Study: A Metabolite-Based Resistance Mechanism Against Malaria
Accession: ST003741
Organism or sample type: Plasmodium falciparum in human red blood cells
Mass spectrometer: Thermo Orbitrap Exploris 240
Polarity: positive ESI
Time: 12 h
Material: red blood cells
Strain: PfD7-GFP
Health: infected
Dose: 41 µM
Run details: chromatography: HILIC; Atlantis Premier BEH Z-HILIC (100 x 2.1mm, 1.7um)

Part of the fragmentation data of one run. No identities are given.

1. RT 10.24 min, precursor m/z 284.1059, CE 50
86.097 83
107.859 29
125.000 56
184.073 47
284.108 100

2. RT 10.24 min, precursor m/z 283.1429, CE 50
57.137 81
62.258 100
70.237 94
76.610 81

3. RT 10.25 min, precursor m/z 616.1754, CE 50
497.144 38
498.151 50
557.165 64
616.176 100

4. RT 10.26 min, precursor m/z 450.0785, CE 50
55.948 95
95.110 93
117.034 86
138.052 100
179.230 87
199.875 84

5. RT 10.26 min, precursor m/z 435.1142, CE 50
65.092 89
114.154 96
177.024 95
331.892 100

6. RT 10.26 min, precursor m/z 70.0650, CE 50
70.029 40
70.065 100

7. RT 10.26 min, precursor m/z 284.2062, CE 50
86.027 30
86.097 100
101.040 40
184.073 46

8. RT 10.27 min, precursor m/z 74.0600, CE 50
46.065 100
74.060 6

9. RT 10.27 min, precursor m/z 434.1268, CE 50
146.975 63
197.971 62
221.019 100
280.089 62
369.395 60

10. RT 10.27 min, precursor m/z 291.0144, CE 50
53.393 80
60.037 100
90.234 87
112.248 77
127.436 84
190.654 100
256.380 90

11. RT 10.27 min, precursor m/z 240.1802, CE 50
59.252 68
70.332 69
75.741 100
102.561 76

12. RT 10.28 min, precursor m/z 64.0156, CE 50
53.194 100
57.059 96

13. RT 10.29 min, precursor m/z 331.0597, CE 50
159.999 17
166.815 15
169.156 18
177.024 100
296.877 15

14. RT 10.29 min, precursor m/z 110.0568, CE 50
45.038 16
63.048 100
110.060 28

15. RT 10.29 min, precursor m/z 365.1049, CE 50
57.929 20
184.105 23
196.213 23
286.878 23
332.261 24
365.107 100

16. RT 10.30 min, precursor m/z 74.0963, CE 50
46.065 11
74.096 100

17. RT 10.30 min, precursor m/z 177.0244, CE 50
64.989 22
159.014 36
159.998 61
177.025 100

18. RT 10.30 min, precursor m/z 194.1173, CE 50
47.952 7
58.065 24
107.049 21
135.044 100
194.117 54

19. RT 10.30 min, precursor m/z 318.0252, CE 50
76.132 96
89.219 100
130.368 90
162.367 88
219.742 82

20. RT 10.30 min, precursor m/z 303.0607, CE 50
77.939 100
193.178 93

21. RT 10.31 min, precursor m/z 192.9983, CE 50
52.994 83
61.392 85
73.642 84
107.960 100
173.126 90

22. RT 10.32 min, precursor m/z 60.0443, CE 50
42.034 4
43.018 32
49.822 1
51.958 1
60.044 100

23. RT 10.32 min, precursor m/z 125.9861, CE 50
58.020 64
80.049 66
108.044 100

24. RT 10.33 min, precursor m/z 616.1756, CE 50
497.144 55
498.150 70
557.164 77
616.175 100

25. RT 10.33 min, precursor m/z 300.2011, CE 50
56.303 77
63.236 72
92.476 69
215.864 73
289.370 100

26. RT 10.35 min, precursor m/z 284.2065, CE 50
57.352 84
61.415 94
63.536 86
89.060 93
125.000 100

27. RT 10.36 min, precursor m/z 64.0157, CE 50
41.301 100
44.197 95
53.290 100

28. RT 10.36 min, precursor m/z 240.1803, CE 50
138.109 95
167.079 99
199.922 100

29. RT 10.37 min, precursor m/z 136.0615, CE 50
75.712 8
136.062 100

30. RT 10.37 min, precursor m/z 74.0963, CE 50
46.065 11
74.096 100

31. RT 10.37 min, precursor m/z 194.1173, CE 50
58.065 30
107.049 30
135.044 100
148.098 10
194.118 60

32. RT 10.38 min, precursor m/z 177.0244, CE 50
44.271 79
69.511 74
92.999 88
95.720 85
111.229 100
142.850 85

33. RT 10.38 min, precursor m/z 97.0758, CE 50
54.067 12
97.076 100

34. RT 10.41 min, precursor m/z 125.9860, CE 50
84.960 77
108.044 100
117.105 66

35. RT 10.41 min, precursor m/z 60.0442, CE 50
41.444 1
42.034 3
43.018 34
51.095 1
51.874 1
60.044 100

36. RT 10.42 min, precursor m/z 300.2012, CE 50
52.337 61
56.617 58
57.930 60
58.172 64
142.527 64
228.422 100

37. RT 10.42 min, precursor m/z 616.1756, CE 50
312.888 17
312.946 23
497.144 62
498.150 84
557.159 98
616.177 100

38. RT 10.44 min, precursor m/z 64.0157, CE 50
53.343 91
61.316 100

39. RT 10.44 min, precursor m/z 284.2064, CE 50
50.416 100
52.690 83
54.191 84
72.121 80
81.853 84

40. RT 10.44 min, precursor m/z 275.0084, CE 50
68.835 68
92.478 76
169.967 100

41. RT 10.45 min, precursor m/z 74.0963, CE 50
46.065 11
74.096 100

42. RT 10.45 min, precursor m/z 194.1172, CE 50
58.065 30
107.049 21
135.044 100
194.119 45

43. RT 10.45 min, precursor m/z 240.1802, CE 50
52.274 86
58.209 89
85.050 89
109.462 87
122.193 100

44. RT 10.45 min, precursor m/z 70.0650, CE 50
42.208 21
70.065 100

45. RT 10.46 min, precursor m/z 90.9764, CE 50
49.973 94
68.733 100
88.280 92

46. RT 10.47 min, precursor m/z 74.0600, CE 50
46.065 100
74.060 8

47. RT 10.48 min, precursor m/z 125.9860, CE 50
41.897 45
43.138 48
46.640 49
56.259 56
89.761 43
96.130 46
108.045 100

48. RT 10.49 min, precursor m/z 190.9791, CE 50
51.117 69
90.056 85
102.994 89
108.285 75
166.116 100

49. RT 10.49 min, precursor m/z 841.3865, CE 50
108.043 50
110.071 100
197.957 54
521.163 60

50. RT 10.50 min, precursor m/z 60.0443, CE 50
42.034 2
43.018 35
60.044 100

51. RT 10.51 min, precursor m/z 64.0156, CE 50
40.068 100
40.720 69
45.012 71
45.169 72
45.580 60
45.733 75
46.331 71
47.048 78
48.149 72
49.455 69
49.590 64
49.940 58
50.843 61
51.216 75
52.598 62
52.899 70
55.159 70
57.068 70
57.963 67
59.056 64
59.585 62
61.064 61
61.111 67
61.452 62
